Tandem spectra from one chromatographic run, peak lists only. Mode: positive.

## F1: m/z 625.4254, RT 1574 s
219.1711 100
407.1712 88
437.2087 51
406.1635 50
385.8983 35
304.9404 35
106.8849 32
494.4468 31
509.8054 30
540.1432 30
164.9178 28
322.0865 27
326.2389 27
125.8417 26
497.2864 26
102.1219 23

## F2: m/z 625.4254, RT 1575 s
607.4915 100
407.1758 75
406.2336 64
436.2911 32
540.1797 29
520.3842 28
437.1066 26
564.3516 25
565.1677 21
608.2568 20
567.4237 19
502.7072 18
580.2684 17
281.1734 17
509.6557 16
579.2670 15
370.0742 14
609.7683 14
571.1769 14
357.2878 13
325.2847 13
339.3083 13
431.2375 12
612.7649 11
495.2581 11
593.4184 11
535.3362 10
219.0752 10
549.5323 10
589.0315 9
538.2505 9
478.2566 9
473.1167 9
489.2829 9
496.2928 8
155.0478 8

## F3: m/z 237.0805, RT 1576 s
195.0338 100
116.9668 79
134.9771 10
237.0809 7
152.9874 3

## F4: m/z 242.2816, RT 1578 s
224.1031 100
225.1942 52
182.1074 23
206.1667 15
199.8872 9
180.1308 8
139.1142 8
197.1254 7
199.0157 7
201.9272 6
183.0812 5
178.1649 5
172.1847 4
125.1131 4
169.1236 3
179.0658 3
122.1344 2
166.0954 1

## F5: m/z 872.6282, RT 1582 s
184.0707 100
687.6165 36
785.4302 7
263.9180 5
311.8988 5
468.9602 5
133.0841 5
207.9885 4
651.0225 4
110.0901 4
212.1794 4
458.1799 4
426.9016 4
154.1035 4
96.9543 4
113.9043 4

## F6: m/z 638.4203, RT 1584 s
582.2377 100
526.1758 33
581.2362 13
525.1721 12
393.0799 9
394.0893 7
337.0186 5
470.1164 4
597.3900 4
333.1257 3
397.3584 3
123.9726 3
268.3271 3
284.8984 2

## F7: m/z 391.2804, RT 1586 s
373.2506 100
279.0907 93
149.0292 75
166.9985 45
299.3427 20
113.1347 16
345.3552 14
347.2681 13
331.0370 13
251.1569 11
355.1270 10
317.2843 8
195.0974 8
260.9175 8
374.1937 8
291.3432 7
219.0988 7
210.9805 7
335.3676 6
161.1612 6
382.2855 5
287.1986 5
277.2087 5
322.1985 5
131.0177 5
292.2825 4
321.0136 4
265.3064 3
237.1959 3
295.1776 3
193.2448 3
71.1050 3
282.9444 3
119.0281 2
316.2447 2
333.0891 2

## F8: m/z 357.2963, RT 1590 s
339.3254 100
265.3036 96
245.2032 90
283.3412 58
115.0819 49
113.1269 17
227.1840 16
296.2866 14
132.9957 11
315.3394 8
301.0992 8
279.0528 7
297.1731 6
199.2240 6
340.2697 5
282.2224 5
241.2989 3
313.2221 3
326.2923 3
183.1021 3
285.2594 3
311.2953 3
253.3172 3
209.0745 3
322.3253 3
343.2207 2
271.2885 2
291.2253 2
212.1239 2
119.0943 2
259.2683 2
298.0562 2
342.2395 2
187.0969 2
239.1134 2
340.9578 2

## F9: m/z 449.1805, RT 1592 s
242.9399 100
417.1259 24
393.1056 12
146.9760 7
431.3378 5
285.1411 3
419.2246 2
361.1211 2
213.0365 2
229.1555 2
164.9593 1
417.8085 1
405.4189 1
197.0620 1
116.9869 1
239.1683 1

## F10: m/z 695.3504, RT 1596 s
677.3171 100
533.4620 74
597.5927 46
678.2520 44
635.3633 34
610.4319 34
637.6068 32
506.3642 30
502.5758 28
665.5668 23
574.2701 22
667.5640 22
510.5301 21
619.1783 19
326.2829 19
184.0858 18
185.1171 18
659.2807 18
679.3177 16
650.4861 15
647.4733 15
601.3721 14
467.2358 14
405.1781 13
686.3071 12
550.2524 12
591.5675 12
305.1593 12
310.2013 12
590.5202 11
603.4774 11
532.6504 11
383.7201 11
563.4841 11
649.6349 10
499.2983 10

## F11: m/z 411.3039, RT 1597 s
216.9427 100
369.0759 94
393.2172 56
394.2699 21
351.1725 20
353.2308 14
367.1250 8
383.3405 8
337.2327 8
355.2634 8
203.1397 8
239.2791 7
323.1499 7
379.3247 7
326.0038 7
253.1728 7
394.8950 7
329.2035 7
117.1270 6
307.1056 6
319.1759 6
271.1570 5
375.1498 5
321.3639 5
377.1352 5
299.3474 5
295.1140 4
269.2641 4
280.9910 4
193.2178 4
365.2861 4
267.2411 4
331.3452 4
279.3441 4
183.2307 3
339.1633 3

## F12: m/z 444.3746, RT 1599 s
426.3809 100
427.3599 72
365.2161 25
311.2163 20
257.1976 18
398.4084 17
401.3697 16
283.3308 16
434.7831 16
428.4777 15
386.2728 14
381.8327 14
341.0997 13
168.0946 12
415.2778 12
364.2968 11
297.2613 11
287.0522 10
359.1268 10
423.0469 10
246.1057 10
339.3215 9
384.0786 9
289.0093 9
387.0985 9
389.1697 9
369.0396 8
320.1835 7
263.1817 6
325.2494 6
346.3579 6
417.3567 5
356.1371 5
175.0882 5
176.9297 5
408.0874 5

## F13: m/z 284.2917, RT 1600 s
266.1706 100
267.1919 21
248.2401 18
211.1909 7
212.2721 6
200.0900 5
212.9796 3
133.0418 3
186.9449 2
239.0193 2
170.1494 2
243.0047 2
137.1143 2
256.1075 2
150.0743 2
224.2576 2
130.1087 2
142.1369 1
140.1803 1
240.1931 1
109.1097 1
151.1168 1
229.1535 1

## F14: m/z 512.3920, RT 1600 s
104.1059 100
512.3912 56
105.1091 35
184.0710 18
185.0746 7
186.0753 5
106.1096 4
124.9984 4
434.1182 1

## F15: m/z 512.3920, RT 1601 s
494.4124 100
495.4476 91
105.0896 74
435.2009 31
434.1667 24
453.3625 22
104.1076 20
327.2602 20
480.0517 17
467.0426 17
503.7083 14
454.2097 11
184.0436 11
438.2164 10
452.3509 10
470.4745 9
449.3860 9
427.1666 8
358.3055 8
382.3639 7
477.3981 7
231.2643 7
185.1879 6
367.3647 6
328.3774 6
401.3135 6
426.0461 5
436.4583 5
407.4483 4
185.9028 4
291.2072 4
271.1478 4
373.9380 4
451.6554 4
485.2419 4
212.1559 4

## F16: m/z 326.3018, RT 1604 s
88.1044 100
308.2331 18
266.0900 14
309.1976 11
267.1057 9
268.2992 6
183.0668 6
137.1087 4
151.0255 4
123.1126 3
221.1012 3
263.1962 3
227.1915 3
298.1257 2
111.0691 2
279.9090 2
296.3559 2
157.1652 2
70.1040 2
82.9856 2
282.3319 1
153.0354 1
212.1264 1
276.3373 1
193.1169 1
283.2722 1
129.1045 1
281.2419 1
180.9626 1
288.3530 1
135.1805 1

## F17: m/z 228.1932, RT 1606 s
211.1364 100
193.1434 85
175.1152 33
210.1625 16
97.1221 2
151.1924 2
109.0735 2
129.0535 2
111.0684 1
194.0949 1
135.1268 1
147.1289 1

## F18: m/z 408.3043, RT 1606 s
250.1744 100
266.1689 41
408.3102 27
221.1723 27
248.1574 23
206.1490 19
164.1033 15
94.0253 15
268.1729 12
267.1729 10
136.0712 8
178.1173 8
137.0788 8
150.0874 7
122.0571 7
192.1328 6
258.8544 6
207.9634 6
96.9608 5
226.8549 5

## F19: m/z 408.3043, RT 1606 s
250.1420 100
362.3661 86
266.2281 75
221.1332 75
390.2931 72
391.1312 41
406.3499 37
348.2208 29
267.1623 29
323.0346 17
249.2722 16
364.4301 16
377.0747 14
192.1316 14
363.3959 14
220.1769 12
201.0488 10
222.1862 10
347.1961 8
294.2257 8
336.1623 8
356.2116 8
297.1212 7
344.2122 7
238.2979 7
350.2606 7
90.8626 6
177.1287 6
287.1326 6
345.9858 5
219.1936 5
370.0397 5
280.2551 4
248.2774 4
358.3704 4
136.9405 4

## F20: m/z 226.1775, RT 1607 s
208.1417 100
209.1223 64
191.0686 35
173.1174 34
163.1520 4
198.2477 2
167.0641 2
131.1217 2
142.1866 2
149.0332 1
196.1695 1
181.1581 1

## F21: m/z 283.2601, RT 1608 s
265.2626 100
266.2510 26
247.2178 22
248.2240 15
199.2104 13
177.1064 10
157.1652 8
227.1861 6
168.1883 5
196.1989 4
223.2684 4
185.1974 4
211.1603 4
198.2000 3
209.1542 3
191.1183 3
181.1778 3
109.1408 3
128.0010 3
241.1352 3
163.1892 2
240.1006 2
111.0901 2
239.0960 2
213.2262 2
237.1829 2
135.1041 2
219.0593 1
83.0800 1
255.1037 1
212.0868 1
225.1815 1

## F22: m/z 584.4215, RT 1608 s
104.1059 100
184.0711 39
584.4216 12
124.9985 4
311.2907 2
229.1405 1

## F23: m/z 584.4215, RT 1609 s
567.5484 100
525.4214 51
566.5489 47
541.2850 44
311.2497 41
371.3076 32
220.1858 27
219.1705 25
524.4199 24
528.3472 20
526.6366 20
575.7563 19
542.4205 17
527.3840 12
507.5330 9
373.1748 8
450.7404 8
522.4331 8
539.3647 7
229.1568 7
552.1983 7
510.6082 6
437.5219 6
386.1632 6
453.3283 6
568.4835 5
449.3995 5
163.9497 5
283.3466 5
433.3495 5
250.1707 5
365.3122 5
549.4573 5
240.0645 4
462.3246 4
511.4158 4

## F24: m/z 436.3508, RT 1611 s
436.3493 100
124.9984 15
184.0710 14
98.9832 1

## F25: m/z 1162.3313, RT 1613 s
602.0297 100
570.0038 23
524.0436 20
601.0366 9
438.0062 7
395.8668 6
600.0377 5
378.0338 4
335.8874 3
1028.5150 2
247.2217 2
867.5200 2
439.6932 2
577.4473 2
612.5914 2
550.0296 2

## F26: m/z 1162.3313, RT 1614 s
658.1730 100
602.1622 61
1079.3629 18
657.3294 8
524.0859 7
656.2637 5
663.2328 5
600.9747 5
570.1287 3
395.9373 3
837.2451 3
1077.3347 3
1147.6621 3
1104.8059 2
1144.6249 2
522.1103 2
600.1130 2
438.0623 2
1135.3196 2
1104.1858 1
1099.4937 1
1129.3254 1
1146.1616 1
1126.7878 1
566.3614 1

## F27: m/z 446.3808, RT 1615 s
176.9904 100
117.0685 79
105.0323 70
105.0687 34
156.1374 26
118.0717 25
259.0112 20
133.0823 20
163.2103 20
346.2809 19
242.2571 18
94.9492 18
305.7369 18
274.1986 17
166.2003 17
135.9394 16

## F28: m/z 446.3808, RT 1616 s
428.4744 100
429.3189 98
430.0980 96
387.3380 21
437.9476 19
389.3177 19
411.2305 16
222.8904 15
369.2940 14
310.1624 14
281.2772 12
354.3655 12
386.3127 12
370.3895 12
351.1394 11
208.1661 11
300.1915 11
206.1635 11
309.1438 11
247.0973 11
410.3736 10
307.1116 10
225.1970 9
235.1275 9
220.2031 8
385.3945 8
342.0502 8
255.1412 8
391.2502 7
344.8520 7
383.1657 7
240.2986 6
253.2008 6
350.1275 6
362.4441 6
402.1963 5

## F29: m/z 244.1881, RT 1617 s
227.1352 100
226.2079 18
209.2232 13
198.2353 10
216.2115 7
181.1403 3
191.1476 2
202.1340 1
148.1708 1

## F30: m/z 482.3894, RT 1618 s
104.1059 100
184.0710 11
133.0843 5
283.1710 4
124.9983 2
341.3008 2
177.1104 1
170.1159 1

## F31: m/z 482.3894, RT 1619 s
465.3780 100
464.2626 87
104.0378 47
473.8543 36
283.1442 23
439.1196 14
276.9175 12
396.8827 12
384.4755 8
385.3639 8
156.1140 8
466.1520 7
422.2261 7
227.0688 7
438.2974 6
446.3923 6
301.3638 6
447.2695 5
450.3003 5
423.1959 5
378.2598 5
426.2028 4
454.3691 4
409.1995 4
436.2934 4
404.2674 4
261.2467 4
459.3064 4
377.3417 4
363.2491 3
398.2619 3
169.9327 3
475.2332 3
209.9565 3
408.3352 3
424.3391 3

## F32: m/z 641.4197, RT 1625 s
219.1285 100
623.3853 15
624.5176 13
585.3162 9
556.5561 8
203.1083 7
584.3398 6
581.4437 5
521.1434 5
313.0865 4
401.2057 4
554.2743 4
627.2009 4
583.3218 3
611.3998 3
632.8002 3
559.2011 3
545.1651 3
499.8045 3
605.1842 3
269.2153 3
543.5089 3
187.1234 3
595.5037 2
453.3321 2
340.6935 2
580.2850 2
482.5337 2
309.2761 2
458.2231 2
188.2017 2
293.0464 2
407.3681 2
381.9662 2
509.3739 2
582.2998 1

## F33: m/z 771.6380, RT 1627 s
754.5338 100
712.5586 74
753.5815 63
738.5880 47
184.1285 39
669.1539 37
564.6300 30
729.3568 26
711.5465 24
682.3535 24
451.3208 23
755.2938 22
601.4324 19
636.1032 17
622.6058 16
710.3019 15
532.4673 14
698.3589 13
547.4632 13
647.3940 12
503.2689 12
599.1700 12
489.2798 11
470.5024 11
400.2069 11
699.5994 10
651.3578 10
583.4619 10
739.3932 10
683.6501 10
277.1452 10
630.5352 9
552.5134 9
529.1969 8
504.4217 8
727.5381 8

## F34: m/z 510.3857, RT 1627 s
104.1059 100
510.3849 40
184.0709 16
449.2350 4
124.9984 3
167.9777 2

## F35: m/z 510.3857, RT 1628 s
449.2280 100
104.0332 38
493.4322 12
492.3885 11
451.3356 10
167.9592 7
184.0470 5
450.2913 5
433.3828 4
327.2841 2
124.9419 2
338.3193 1
452.1535 1
309.2525 1
464.0480 1

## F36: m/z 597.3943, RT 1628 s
219.1714 100
299.0121 18
281.0017 12
523.2571 9
512.2933 6
224.9755 3
250.9900 3
278.9851 3
208.9803 3
451.2471 3
355.0377 2
184.0700 2
167.9780 2
187.8240 2
269.0028 2
115.0163 1
225.8049 1
415.9834 1
459.3212 1

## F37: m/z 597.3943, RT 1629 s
219.1318 100
580.4006 20
579.5426 8
512.5252 5
524.3357 5
203.0846 3
541.4163 2
537.2064 2
539.4847 1
468.4872 1
519.4935 1
499.5723 1
509.0247 1
511.6788 1

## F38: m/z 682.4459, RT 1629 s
637.3328 100
581.2724 48
353.1829 31
133.0843 14
525.2097 6
177.1095 4
297.1217 2
117.0892 2
134.0875 2
165.0292 2
512.2906 1
102.0661 1

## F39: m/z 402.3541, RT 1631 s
402.3529 100
174.1467 97
269.2443 75
156.1364 15
283.2597 6
384.3432 5
116.1057 3
98.0952 3
192.1569 1
95.0845 1

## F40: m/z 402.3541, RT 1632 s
269.1767 100
174.0517 50
384.3020 16
283.2602 10
156.1332 3
385.2627 3
342.1433 2
366.1674 1

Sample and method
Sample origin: Homo sapiens
Acquired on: LTQ Orbitrap Velos
Preparation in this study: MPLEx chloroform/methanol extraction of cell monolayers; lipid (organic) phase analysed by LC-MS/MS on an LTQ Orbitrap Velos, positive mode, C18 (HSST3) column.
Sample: time: 48 h; method: lipidomics LC-MS/MS, positive mode, C18 column, LTQ Orbitrap Velos; material: cultured lung cells, lipid extract; strain: Calu-3; treatment: mock infection; extract: MPLEx chloroform/methanol, organic phase (lipids)
Data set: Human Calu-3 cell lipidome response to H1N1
